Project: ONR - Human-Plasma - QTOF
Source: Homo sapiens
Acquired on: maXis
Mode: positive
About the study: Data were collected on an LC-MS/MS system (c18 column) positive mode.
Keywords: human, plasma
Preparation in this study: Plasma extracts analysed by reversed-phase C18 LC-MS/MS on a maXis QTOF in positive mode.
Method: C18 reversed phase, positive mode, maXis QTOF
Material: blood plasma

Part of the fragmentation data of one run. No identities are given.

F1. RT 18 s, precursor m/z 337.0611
103.9833 5
132.0018 51
133.0067 3
134.0165 3
138.0509 15
146.0179 33
147.0227 3
160.0332 9
164.0279 5
174.0115 4
175.0450 28
178.0072 24
182.0420 6
189.0608 5
203.0401 3
203.0757 37
204.0233 77
205.0269 4
217.0546 11
221.0493 10
221.0864 7
233.0507 19
235.0638 8
247.0632 7
261.0446 14
279.0552 71
280.0561 7
337.0614 100

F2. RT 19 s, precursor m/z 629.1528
160.0594 2
204.0243 4
247.0632 2
279.0555 2
293.0949 1
315.0796 11
316.0804 2
337.0610 100
338.0634 13
339.0668 3

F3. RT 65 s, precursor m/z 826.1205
188.0689 34
189.0741 5
205.0967 17
209.0735 4
249.0567 14
622.0286 100
623.0311 16
644.0198 4

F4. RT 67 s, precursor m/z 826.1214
188.0695 36
189.0758 5
205.0980 12
206.1013 3
249.0605 12
622.0286 100
623.0295 18
644.0134 5

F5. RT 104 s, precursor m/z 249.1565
97.9692 5
118.0652 47
119.0663 9
143.0711 23
144.0795 35
146.0588 100
147.0624 20
170.0591 15
188.0695 33
249.1559 17

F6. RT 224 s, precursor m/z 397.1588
361.1810 7
397.1602 100

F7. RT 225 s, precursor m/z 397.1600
361.1802 7
397.1607 100

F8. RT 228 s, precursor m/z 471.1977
140.0655 1
156.0744 3
311.0809 1
353.0889 2
435.2206 9
436.2243 2
471.1964 100

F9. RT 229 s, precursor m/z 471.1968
156.0739 4
270.0943 3
353.0969 3
354.0931 2
435.2183 10
468.2635 3
471.1967 100

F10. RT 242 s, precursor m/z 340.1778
211.0618 100

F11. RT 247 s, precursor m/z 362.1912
224.9418 39
337.6702 37
362.1876 100

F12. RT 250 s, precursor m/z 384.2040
131.0007 8
384.2045 100

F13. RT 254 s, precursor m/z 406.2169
218.1932 8
246.1837 13
403.7082 7
406.2159 100

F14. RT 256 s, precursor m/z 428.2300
89.0579 4
133.0852 4
161.0602 3
177.1098 5
277.0941 3
425.2195 6
425.7276 6
428.2297 100

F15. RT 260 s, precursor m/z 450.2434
89.0608 3
133.0858 4
144.0729 2
161.0628 2
177.0871 2
434.2517 2
447.2389 5
447.7350 6
450.2429 100

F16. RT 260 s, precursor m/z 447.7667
80.9499 86
292.0475 80
299.1458 82
304.1890 100

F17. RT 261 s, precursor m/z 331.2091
199.1173 2
227.1175 4
243.1597 3
255.1110 10
273.1047 2
329.1916 5
331.2078 100

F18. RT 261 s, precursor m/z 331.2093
210.0906 3
240.0972 5
255.1091 13
283.1072 3
329.1921 15
331.2093 100

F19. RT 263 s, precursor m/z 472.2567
80.9462 2
89.0587 3
133.0832 4
177.1113 2
290.2049 2
469.2482 3
469.7519 5
470.2332 2
472.2555 100

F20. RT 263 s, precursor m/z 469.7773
89.0608 100

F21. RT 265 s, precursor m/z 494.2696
89.0581 1
133.0843 4
144.0757 1
177.1117 3
322.2038 1
491.1607 4
491.2640 2
491.7620 2
492.2975 4
494.2697 100

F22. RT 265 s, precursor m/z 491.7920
80.9485 7
89.0581 9
133.0865 21
144.0752 10
177.1061 20
221.1412 9
453.1847 11
470.2504 7
489.0870 7
489.1646 100
490.1685 24

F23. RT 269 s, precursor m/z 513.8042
133.0857 100
178.1177 39
385.0437 44
511.3134 57

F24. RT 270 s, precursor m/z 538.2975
89.0591 2
90.9770 1
133.0861 4
144.0768 1
177.1106 2
188.1021 1
209.1145 2
535.2874 3
535.7862 2
538.2958 100

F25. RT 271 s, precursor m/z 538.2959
89.0588 2
127.0386 1
133.0825 2
140.0701 2
144.0766 2
177.1126 2
363.2545 2
535.2806 2
536.2801 2
538.2959 100

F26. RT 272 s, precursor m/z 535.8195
87.0406 50
89.0582 100
103.0361 57
133.0865 98
177.1083 54
533.1074 83

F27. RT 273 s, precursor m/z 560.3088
89.0568 1
90.9755 1
123.0822 1
133.0840 4
135.0022 1
166.0876 1
177.1109 2
188.1084 1
234.0541 1
348.1132 1
373.9378 1
387.2106 2
557.3112 2
557.8041 1
558.2839 1
560.3087 100

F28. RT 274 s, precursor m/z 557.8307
89.0592 89
177.1091 100
348.2209 67
556.2740 74

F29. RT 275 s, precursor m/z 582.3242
89.0589 2
133.0861 2
144.0772 1
166.0888 2
188.1011 1
320.8842 1
579.3118 1
579.8177 1
580.3207 1
582.3227 100

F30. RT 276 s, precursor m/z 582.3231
133.0854 13
177.1100 6
579.2990 7
582.3241 100

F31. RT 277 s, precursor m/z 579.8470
124.0803 99
133.0826 100
176.0679 65
472.8405 58

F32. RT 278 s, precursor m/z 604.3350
89.0583 4
133.0857 3
144.0747 4
604.3344 100

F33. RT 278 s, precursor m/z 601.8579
133.0832 78
177.1114 100
255.1106 43
299.1371 41

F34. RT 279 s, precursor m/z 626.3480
133.0836 3
177.1105 5
226.9528 2
333.9513 2
351.9610 2
477.9905 5
478.9894 5
540.0056 3
541.0089 9
542.0162 2
558.0046 2
559.0238 2
622.0283 7
623.0311 100
623.3416 3
624.0330 28
626.3492 86

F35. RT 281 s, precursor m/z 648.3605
133.0834 3
166.0907 3
645.8428 3
646.3347 2
648.3600 100

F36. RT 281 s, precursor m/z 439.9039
140.0672 7
274.2159 100
275.2224 14
292.2221 14
420.2741 6
438.2115 7
438.2393 8
438.2846 99
439.9018 13

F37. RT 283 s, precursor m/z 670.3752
622.0283 16
670.3754 100

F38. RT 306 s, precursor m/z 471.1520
209.0765 4
290.2083 7
435.1766 8
437.1679 8
469.2263 5
471.1523 100

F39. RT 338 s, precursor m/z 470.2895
407.2252 6
452.2841 7
470.2896 100

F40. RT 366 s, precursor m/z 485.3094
342.0884 4
483.2921 19
485.3077 100

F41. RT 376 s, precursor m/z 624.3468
255.2103 4
393.9703 2
413.9760 2
415.9746 1
455.9875 2
475.9944 3
477.9901 4
540.0074 13
541.0082 1
558.0154 4
622.0298 100

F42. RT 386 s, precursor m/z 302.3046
88.0758 11
106.0871 8
284.2939 19
285.2987 4
302.3065 100

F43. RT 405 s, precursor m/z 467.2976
149.0932 5
262.9217 5
465.2484 4
465.2881 17
467.2982 100

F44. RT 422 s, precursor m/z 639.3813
133.0843 3
639.3824 100

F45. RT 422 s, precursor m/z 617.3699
133.0855 5
254.9239 2
269.9306 2
287.9486 3
289.9436 4
315.1999 2
331.9568 4
333.9536 2
351.9589 6
353.9532 2
373.9611 3
393.9706 10
413.9798 6
415.9741 3
455.9865 9
457.9861 5
475.9912 13
477.9923 17
478.9732 3
540.0070 43
558.0165 12
602.0107 3
614.3506 4
614.8489 3
617.3683 100

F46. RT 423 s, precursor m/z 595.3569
133.0851 3
339.2937 3
409.1130 1
552.3032 2
595.3542 100

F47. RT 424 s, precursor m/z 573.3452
89.0612 2
133.0848 2
481.2652 2
570.3226 2
571.3447 2
573.3429 100

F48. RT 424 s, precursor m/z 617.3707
133.0860 2
246.9819 2
267.9345 3
269.9328 2
289.9542 2
290.9286 4
291.9306 2
315.1893 3
331.9544 4
333.9483 3
351.9613 3
371.9703 3
373.9649 4
393.9722 12
411.9820 2
413.9771 5
415.9695 8
455.9869 6
457.9879 4
475.9950 11
477.9950 13
540.0075 52
551.3274 2
558.0178 9
614.3585 2
614.8713 2
617.3680 100

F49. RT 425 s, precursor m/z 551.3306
89.0601 3
155.0612 2
173.0986 2
287.1441 2
548.3422 2
551.3299 100

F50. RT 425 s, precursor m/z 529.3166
155.0669 3
469.3362 2
482.2675 2
526.3024 2
527.3167 2
529.3145 100

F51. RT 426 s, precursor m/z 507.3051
133.0840 2
393.2070 3
451.2403 3
468.2966 4
504.2979 3
507.3019 100
